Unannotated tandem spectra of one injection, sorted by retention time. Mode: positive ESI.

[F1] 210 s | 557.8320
vs (60-100%): 89.0589, 133.0859, 557.8348
s (25-60%): 177.1121, 546.8473, 549.3196, 549.8253
m (5-25%): 87.0428, 90.0617, 134.0885, 144.0788, 155.1005, 166.0944, 188.1043, 210.1163, 221.1376, 232.1280, 254.1424, 298.6745, 309.1903, 320.1336, 350.1942, 399.2633, 547.3447, 551.2977, 555.3588

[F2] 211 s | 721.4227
vs (60-100%): 89.0593, 133.0872, 719.4081
s (25-60%): 175.0972, 177.1116, 221.1367, 245.1450, 327.2009, 404.2300, 710.4053, 718.9086
m (5-25%): 111.0420, 155.0630, 195.1235, 241.0257, 251.0827, 265.1609, 283.1678, 371.2369, 375.2114, 387.2004, 419.2175, 426.8395, 457.5519, 460.2813, 470.7861, 488.6583, 509.3023, 532.9440, 558.2732, 561.0269, 615.3157, 677.3999, 699.8801, 710.8967, 718.3771

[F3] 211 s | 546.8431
vs (60-100%): 89.0595, 133.0879
s (25-60%): 177.1126, 199.1263, 545.2817
m (5-25%): 80.0532, 87.0423, 102.0676, 103.0403, 117.0875, 124.0798, 147.0587, 166.0898, 178.1120, 188.1023, 190.1269, 199.8436, 210.1127, 221.1426, 232.1280, 243.1496, 252.1630, 254.1482, 283.1861, 287.1446, 353.2187, 353.7101, 393.2046, 397.2528, 452.7334, 485.6775, 508.1339, 512.2861, 525.2906, 538.3287, 541.9631

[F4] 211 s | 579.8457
vs (60-100%): 133.0850, 571.3342, 579.8468
s (25-60%): 89.0598, 177.1112, 188.1038, 193.0495, 571.8350
m (5-25%): 90.0658, 144.0789, 166.0877, 210.1121, 221.1387, 232.1271, 233.0642, 237.0800, 251.0813, 254.1465, 265.1609, 281.1022, 298.1658, 320.1801, 560.3417, 560.8440, 568.8221, 568.8592, 569.3639, 569.8438, 572.3437, 577.3649, 577.8734

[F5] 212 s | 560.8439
vs (60-100%): 89.0591, 133.0854, 177.1111
s (25-60%): 199.1269
m (5-25%): 80.0553, 87.0427, 102.0686, 124.0812, 131.0703, 134.0869, 155.0991, 164.1023, 193.0453, 221.1366, 243.1513, 265.1662, 327.2009
w (0-5%): 111.0729, 144.0761, 146.0938, 168.1070, 175.0950, 190.1210, 192.1077, 264.1927, 281.1016, 331.2177, 355.2403, 448.2523, 507.2857, 549.3094, 554.3585, 557.3303, 558.3199

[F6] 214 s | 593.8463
vs (60-100%): 89.0594, 133.0850
s (25-60%): 166.0893, 177.1106
m (5-25%): 87.0463, 102.0526, 108.0224, 124.0816, 127.1193, 134.0867, 144.0783, 155.0955, 160.1786, 175.0933, 178.1142, 188.1018, 199.1254, 210.1161, 221.1423, 232.1292, 243.1528, 244.1520, 254.1435, 265.1546, 274.1799, 307.1741, 397.2358, 398.2496, 407.1548, 426.8003, 591.2952

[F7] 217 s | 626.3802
vs (60-100%): 623.0322
s (25-60%): 624.0350
m (5-25%): 89.0592, 133.0854, 177.1125, 221.1383, 243.1519, 541.0084, 615.3622, 622.0242, 623.8710, 624.3716
w (0-5%): 80.0535, 87.0443, 124.0794, 134.0872, 166.0882, 199.1231, 210.1093, 245.9339, 246.9236, 265.1617, 265.9465, 269.9432, 289.9389, 327.1964, 331.9519, 351.9669, 352.9581, 393.9727, 455.9867, 457.0023, 477.9874, 559.0135, 615.8537, 624.8704

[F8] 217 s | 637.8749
vs (60-100%): 89.0601, 133.0846, 177.1112
s (25-60%): 232.1286
m (5-25%): 87.0420, 102.0698, 117.0921, 134.0889, 144.0783, 166.0878, 188.1029, 199.1237, 210.1174, 221.1361, 230.1551, 239.1486, 243.1537, 254.1379, 265.1802, 276.1563, 298.1707, 309.1895, 397.2423, 602.0146, 603.0376, 615.3569, 634.3455, 634.8465, 634.8943, 635.3438, 635.3994, 635.9142

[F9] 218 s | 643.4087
vs (60-100%): 89.0604, 133.0846, 643.4107
s (25-60%): 177.1138, 634.8924, 635.4012, 637.3759
m (5-25%): 87.0443, 124.0789, 144.0797, 166.0892, 188.0974, 210.1177, 217.1066, 221.1301, 229.1511, 232.1276, 233.0656, 243.1572, 259.1512, 265.1684, 298.1670, 305.1533, 340.2178, 415.2559, 602.0151, 611.4152, 638.3670, 640.3478, 641.3162, 641.8945

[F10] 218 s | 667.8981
vs (60-100%): 667.8986
s (25-60%): 89.0583, 133.0862, 177.1154, 659.3805, 665.4183
m (5-25%): 87.0430, 99.0457, 102.0679, 124.0811, 175.0940, 177.0917, 193.0510, 221.1388, 232.1266, 265.1530, 281.1086, 344.2327, 365.1521, 463.2618, 467.2149, 525.2889, 559.8517, 577.0969, 579.9781, 607.0660, 638.3716, 648.4113, 649.4041, 656.9034, 659.8869, 660.3901, 660.5301, 660.8944, 665.9280, 666.1286

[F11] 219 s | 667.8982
vs (60-100%): 89.0596, 133.0853, 667.8988
s (25-60%): 87.0452, 144.0795, 657.4070, 659.3871, 665.4223
m (5-25%): 90.0636, 111.0718, 118.1026, 177.1085, 193.0531, 219.1241, 221.1398, 232.1332, 271.1309, 276.1551, 299.1766, 304.1103, 393.2774, 418.1291, 420.7780, 467.1271, 525.2917, 547.2719, 583.1545, 589.2258, 596.2866, 656.9103, 657.9181, 659.8867, 665.9238

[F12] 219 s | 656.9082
vs (60-100%): 89.0596, 133.0855
s (25-60%): 124.0811, 177.1098
m (5-25%): 79.0584, 87.0433, 103.0405, 131.0716, 154.9877, 166.0905, 188.1060, 209.0933, 221.1371, 232.1303, 243.1539, 261.1362, 269.1483, 274.1817, 281.0639, 287.1947, 317.7063, 326.1239, 342.2018, 353.2100, 362.2414, 364.2090, 368.2304, 549.1859, 572.2635, 573.3469, 637.3943, 648.8926, 652.3179, 653.8777, 655.3548, 656.9094

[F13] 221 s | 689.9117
vs (60-100%): 133.0871, 689.9210
s (25-60%): 89.0585, 687.4371, 687.9382
m (5-25%): 119.0683, 144.0763, 146.0996, 152.0587, 155.0943, 166.0932, 177.1098, 199.1188, 208.1425, 210.1154, 232.1257, 255.1455, 283.1620, 287.1811, 317.7068, 391.1952, 485.7089, 498.2365, 507.2830, 527.7642, 556.1747, 647.9504, 652.5526, 679.4315, 681.9006, 682.3905, 687.8217, 688.3654

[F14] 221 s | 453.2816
vs (60-100%): 89.0599, 133.0869
s (25-60%): 102.0677, 124.0826, 155.1020, 177.1103, 215.1270, 221.1390
m (5-25%): 86.0975, 87.0419, 89.0375, 99.0818, 120.0764, 131.0724, 144.0721, 146.8548, 149.0342, 175.0912, 183.1108, 188.1073, 199.1258, 201.1134, 206.1241, 212.1357, 230.1490, 233.1306, 243.1514, 259.1462, 269.1034, 273.0672, 282.1115, 349.1733, 359.2479, 393.6795, 417.9987, 441.2687

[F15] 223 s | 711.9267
vs (60-100%): 133.0852, 709.4585, 711.9181
s (25-60%): 89.0592, 177.1128
m (5-25%): 87.0434, 161.0662, 166.0906, 210.1161, 219.1304, 243.1535, 282.1805, 320.1790, 327.2148, 370.9490, 390.2390, 493.2357, 510.0718, 513.2568, 529.3093, 569.3399, 639.3534, 644.3802, 689.0031, 692.4637, 694.2906, 700.9430, 701.3979, 702.2293, 703.9242, 704.3981, 709.3802, 709.9402

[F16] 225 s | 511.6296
vs (60-100%): 89.0606, 133.0866
s (25-60%): 87.0452, 177.1114, 210.1126, 232.1306, 276.1529
m (5-25%): 90.0634, 155.0678, 155.0985, 173.1021, 175.0953, 188.0962, 215.1177, 217.1048, 221.1195, 228.8038, 233.1393, 243.1529, 255.1613, 265.1667, 266.1819, 274.1825, 287.1579, 294.8264, 296.1566, 309.6970, 347.2109, 419.2375, 504.2758, 509.2250

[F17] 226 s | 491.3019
vs (60-100%): 133.0846
s (25-60%): 89.0588, 102.0680, 155.1001, 177.1135, 199.1246
m (5-25%): 80.0547, 87.0430, 111.0719, 120.0772, 124.0818, 144.0781, 146.0954, 168.1099, 178.1117, 195.7688, 221.1396, 247.1763, 254.1559, 268.1037, 283.1809, 391.6815, 447.2399, 489.2272
w (0-5%): 88.9833, 132.0743, 188.1016, 189.1052, 265.3152, 281.1184, 340.1754, 343.1079, 363.1534, 423.2624, 430.2807, 471.1688

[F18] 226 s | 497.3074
vs (60-100%): 133.0841
s (25-60%): 89.0593, 155.0972, 168.1075, 177.1114, 199.1256
m (5-25%): 80.0554, 85.0655, 107.0793, 108.0778, 109.0573, 124.0845, 125.0860, 126.0960, 136.0714, 144.0822, 153.1036, 166.0921, 178.1202, 188.1049, 221.1375, 232.1270, 243.1490, 253.0843, 265.1637, 309.2092, 356.1217, 356.6963, 375.1895, 419.0053, 431.1381, 442.2781, 463.9929, 473.2536, 479.2920, 494.3104

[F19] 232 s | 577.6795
vs (60-100%): 89.0602
s (25-60%): 133.0869, 177.1120, 221.1405
m (5-25%): 80.0545, 87.0426, 102.0690, 117.0900, 124.0831, 131.0713, 144.0774, 146.0944, 151.0986, 155.0994, 164.1077, 166.0838, 169.1041, 175.0969, 178.1124, 189.8329, 199.1304, 219.1109, 235.8174, 243.1481, 265.1600, 309.1904, 327.1931, 331.7128, 333.0792, 353.2419, 379.1370, 411.2209, 439.2108, 497.2007, 561.3428, 575.3162

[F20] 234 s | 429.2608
vs (60-100%): 429.2643
m (5-25%): 86.0891, 95.0832, 103.0368, 107.0888, 110.0713, 128.0697, 147.1138, 155.0967, 163.0749, 166.0761, 180.9291, 219.0659, 224.1199, 229.1452, 254.1274, 274.9370, 305.9819, 333.0579, 353.2482, 354.1175, 367.2130, 404.1244, 427.2174, 427.2583
w (0-5%): 89.0487, 101.0699, 114.0552, 132.1016, 133.0822, 172.0765, 213.0078, 225.2007, 339.1751, 366.1818, 370.1370

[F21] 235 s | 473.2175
vs (60-100%): 473.2180
m (5-25%): 89.0607, 124.0797, 133.0855, 147.0817, 149.0952, 157.0995, 159.0796, 168.1231, 170.1044, 177.1105, 179.0741, 197.1120, 201.7640, 207.1157, 220.0917, 221.1354, 223.1112, 227.1074, 229.1015, 240.1201, 241.1260, 253.1209, 259.1471, 293.1138, 303.1305, 322.1880, 364.1985, 365.1682, 368.1955, 379.1544, 380.1530, 437.1508, 455.2052, 457.2239, 471.2716

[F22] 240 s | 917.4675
vs (60-100%): 459.2360
m (5-25%): 211.1171, 215.1082, 254.8978, 399.2210, 408.2984, 441.2226, 457.2209, 460.2355, 461.2396, 485.2430, 745.1165
w (0-5%): 110.0673, 135.0469, 147.1154, 169.0966, 209.0802, 209.1195, 256.1355, 259.1552, 287.2057, 307.1875, 343.1627, 359.1689, 381.2133, 428.9305, 429.2678, 446.1430, 458.2703, 615.0573, 624.1541, 668.3483, 705.3979, 714.5906, 881.3221, 915.4248

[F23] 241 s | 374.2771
vs (60-100%): 355.2631
s (25-60%): 356.2658
m (5-25%): 145.1013, 159.1157, 185.1329, 213.1637, 245.1528, 337.2522, 357.2699, 374.2767
w (0-5%): 107.0842, 119.0850, 121.1006, 131.0852, 133.1010, 135.1148, 147.1165, 157.1006, 158.1021, 171.1161, 173.1306, 175.1464, 187.1459, 199.1474, 201.1643, 207.1377, 209.1321, 211.1475, 227.1772, 241.1960, 247.1721, 259.1739, 261.1873, 301.2116, 313.2182, 319.2403

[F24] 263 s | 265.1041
vs (60-100%): 265.1047
s (25-60%): 223.1174, 241.1250
m (5-25%): 105.0682, 108.0897, 120.0800, 128.0611, 131.0487, 159.0738, 166.1116, 172.9495, 175.0261, 178.1608, 184.0845, 188.0955, 190.1211, 194.1152, 205.1027, 207.1023, 210.0918, 214.0511, 214.1093, 218.1167, 224.1595, 225.1385, 231.1420, 232.1175, 249.0871, 249.1285, 249.2045, 250.1337, 254.0605, 263.2494

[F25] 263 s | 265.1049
vs (60-100%): 265.1011
m (5-25%): 120.0792, 146.0634, 182.0256, 189.1276, 190.1109, 194.1263, 197.0514, 199.1554, 205.1053, 205.8058, 212.0338, 232.1294, 244.1337, 246.1416, 250.1292

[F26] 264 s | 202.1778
vs (60-100%): 202.1786
s (25-60%): 174.1843
m (5-25%): 81.0686, 156.1700, 157.1811, 162.9720, 173.0979, 175.1901, 184.1701
w (0-5%): 129.9507, 146.9958, 177.9579, 185.1696, 198.9814

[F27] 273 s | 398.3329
vs (60-100%): 131.0869, 136.0306, 196.1134, 255.2059, 363.2997, 377.0008
s (25-60%): 133.9678, 134.0125, 139.1054, 142.0284, 149.1296, 176.1093, 179.0270, 204.9716, 207.1388, 219.1451, 245.9377, 246.9061, 285.1570, 292.2164, 304.0662, 313.9440, 317.2802, 327.2894, 337.1827, 338.1268, 346.9984, 353.9520, 355.2460, 367.9930, 375.9626, 378.2699, 382.3097, 383.2349, 396.2556, 396.2925

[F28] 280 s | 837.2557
vs (60-100%): 355.2634, 431.2753
s (25-60%): 356.2707, 373.2746, 426.3227, 817.5823, 837.2651
m (5-25%): 81.0504, 118.0976, 170.0109, 179.1466, 210.1325, 229.0707, 245.1567, 287.2050, 299.2050, 374.2746, 379.2352, 423.0948, 427.3345, 432.2777, 449.2570, 449.2969, 483.2234, 673.2399, 767.1476, 771.0580, 799.5755, 815.9297, 818.5878, 834.6027, 835.4755
w (0-5%): 283.1676, 338.2561, 731.2766, 748.2971

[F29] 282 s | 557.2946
vs (60-100%): 557.2909
m (5-25%): 116.0497, 117.0911, 121.0897, 127.1151, 131.0686, 145.1042, 151.9795, 152.0603, 163.1115, 164.9184, 171.1226, 178.1278, 181.1066, 253.0398, 333.1100, 335.2069, 335.2363, 353.2205, 367.0993, 388.2052, 409.2263, 413.2422, 431.2468, 435.2458, 445.2298, 449.2492, 485.2779, 491.2731, 501.3176, 519.3307, 536.3341, 541.3884, 554.3417, 555.1995, 555.3382

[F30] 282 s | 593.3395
vs (60-100%): 180.1023, 303.1696
m (5-25%): 89.0613, 109.1015, 121.1020, 124.0814, 132.9916, 157.0842, 164.0688, 171.1182, 178.0600, 179.9063, 213.1296, 215.1273, 238.1375, 245.0828, 268.1135, 289.1611, 301.1475, 304.1764, 343.1702, 344.1672, 346.1641, 381.7162, 408.1996, 430.1980, 433.3445, 440.1959, 457.1925, 471.2618, 482.2584, 487.1510, 496.2084, 529.3471, 555.0425, 568.3687

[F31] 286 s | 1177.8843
vs (60-100%): 357.2790
m (5-25%): 358.2832, 375.2906, 767.5845, 785.5950
w (0-5%): 135.1172, 161.1314, 175.1488, 189.1637, 195.1372, 201.1642, 203.1794, 215.1781, 221.1531, 229.1929, 243.2120, 247.1684, 257.2251, 275.1993, 321.2631, 339.2670, 359.2858, 376.2904, 749.5741, 750.5734, 768.5938, 786.0942, 786.5936

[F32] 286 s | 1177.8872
vs (60-100%): 357.2784
m (5-25%): 358.2820, 375.2879, 749.5703, 767.5836, 785.5932
w (0-5%): 135.1171, 161.1327, 175.1468, 181.1216, 189.1656, 195.1383, 201.1639, 203.1765, 215.1793, 221.1529, 235.1659, 243.2132, 247.1672, 275.2021, 301.2160, 321.2568, 339.2702, 340.2718, 359.2888, 376.2937, 750.5675, 768.5877, 769.5876, 786.0992, 786.5959

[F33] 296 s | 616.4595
vs (60-100%): 117.0921, 245.9375, 246.9218, 247.9355, 248.9163, 287.9466, 329.9549, 331.9527, 393.9713, 477.9837, 540.0125
s (25-60%): 212.9151, 225.9294, 227.9272, 229.9182, 232.9222, 243.9354, 244.9286, 250.9081, 254.9274, 269.9333, 274.9336, 289.9438, 290.9228, 311.9468, 349.9624, 373.9621, 391.9739, 411.9787, 413.9781, 455.9897, 475.9982, 558.0128, 571.1681, 599.4472, 616.4659

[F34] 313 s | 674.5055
vs (60-100%): 357.1453, 674.4985
s (25-60%): 117.0922, 159.0885, 175.1339, 248.1291, 268.1875, 291.2179, 358.1513, 657.4698
m (5-25%): 115.0715, 118.0944, 131.0690, 143.1009, 144.0764, 157.0889, 185.1280, 206.0263, 215.1817, 219.1383, 235.1650, 237.1726, 240.9615, 245.2086, 256.1883, 359.1558, 363.2095, 383.1196, 458.9132, 473.6963, 518.4207, 534.3740, 535.3135, 561.3813, 633.5882, 653.3678

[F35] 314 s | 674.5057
vs (60-100%): 175.1325, 674.5115
s (25-60%): 117.0917, 343.1257, 357.1434, 657.4797
m (5-25%): 83.0836, 115.0511, 131.0693, 134.0883, 171.1079, 181.0786, 221.1069, 221.1375, 233.1495, 233.1779, 236.1632, 259.1672, 291.2136, 305.1899, 309.2270, 325.1819, 359.1433, 359.1759, 361.1314, 434.9659, 438.2387, 491.3547, 516.8717, 539.2896, 583.0216, 586.5216, 599.0092, 612.3596, 654.4177, 671.3637

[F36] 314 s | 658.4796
vs (60-100%): 117.0898
s (25-60%): 175.1328, 233.1725
m (5-25%): 115.0752, 135.0829, 135.1063, 151.1693, 155.0130, 175.1049, 211.0499, 212.1776, 248.1706, 254.1942, 255.2253, 275.0835, 287.1642, 291.2120, 309.2270, 325.1604, 343.1258, 349.2548, 353.2807, 357.1548, 357.1867, 359.1467, 367.2582, 411.2029, 423.2172, 465.3456, 465.3797, 482.2399, 615.3439, 641.4115, 655.2943, 656.1659
w (0-5%): 128.0605

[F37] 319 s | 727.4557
vs (60-100%): 415.2833
s (25-60%): 416.2868, 433.2958
m (5-25%): 115.0539, 147.1119, 163.0348, 169.1059, 193.1199, 197.1373, 244.1557, 270.7072, 276.0525, 290.2157, 299.2491, 336.1710, 345.2047, 353.1715, 357.2814, 358.2794, 401.2869, 411.2097, 411.3250, 434.1993, 530.3692, 594.4026, 607.3063, 650.3798, 657.4437, 664.2841, 665.3215, 667.3787, 687.3583, 697.3734, 724.3320, 724.8770, 725.3143

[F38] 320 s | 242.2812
vs (60-100%): 242.2835
m (5-25%): 85.1011, 109.0995, 123.1174, 129.1057, 150.0959
w (0-5%): 141.1294

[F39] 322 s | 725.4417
vs (60-100%): 413.2677
s (25-60%): 414.2695
m (5-25%): 225.1656, 415.2698, 667.2991, 723.3079
w (0-5%): 108.8710, 133.1027, 145.1008, 157.0963, 159.1161, 183.1213, 197.1319, 241.1922, 250.1912, 285.1823, 288.3260, 333.2383, 337.1016, 337.2897, 338.0860, 345.2013, 381.8978, 405.2300, 406.2314, 439.1440, 516.2856, 607.2770, 608.3305, 660.4448, 664.2822, 664.7786, 668.2930, 720.0752, 722.3579, 723.3590

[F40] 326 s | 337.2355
vs (60-100%): 337.2334
m (5-25%): 116.0640, 121.0938, 123.0781, 123.1143, 137.0862, 151.0512, 151.0767, 169.8648, 211.0420, 231.9561, 247.1699, 288.2440, 303.2048, 313.0003, 317.2077, 319.2846, 335.2546

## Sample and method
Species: Homo sapiens
Mass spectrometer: maXis impact HD
Study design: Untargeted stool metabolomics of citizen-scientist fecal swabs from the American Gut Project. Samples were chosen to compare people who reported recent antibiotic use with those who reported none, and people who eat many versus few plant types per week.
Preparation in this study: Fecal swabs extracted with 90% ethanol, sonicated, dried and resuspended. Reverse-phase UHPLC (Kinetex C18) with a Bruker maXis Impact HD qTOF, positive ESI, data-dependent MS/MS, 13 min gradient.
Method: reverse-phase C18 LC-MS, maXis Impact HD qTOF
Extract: 90% ethanol-water
Material: stool (fecal swab)
Project: American Gut Phase 1 - Metabolomics
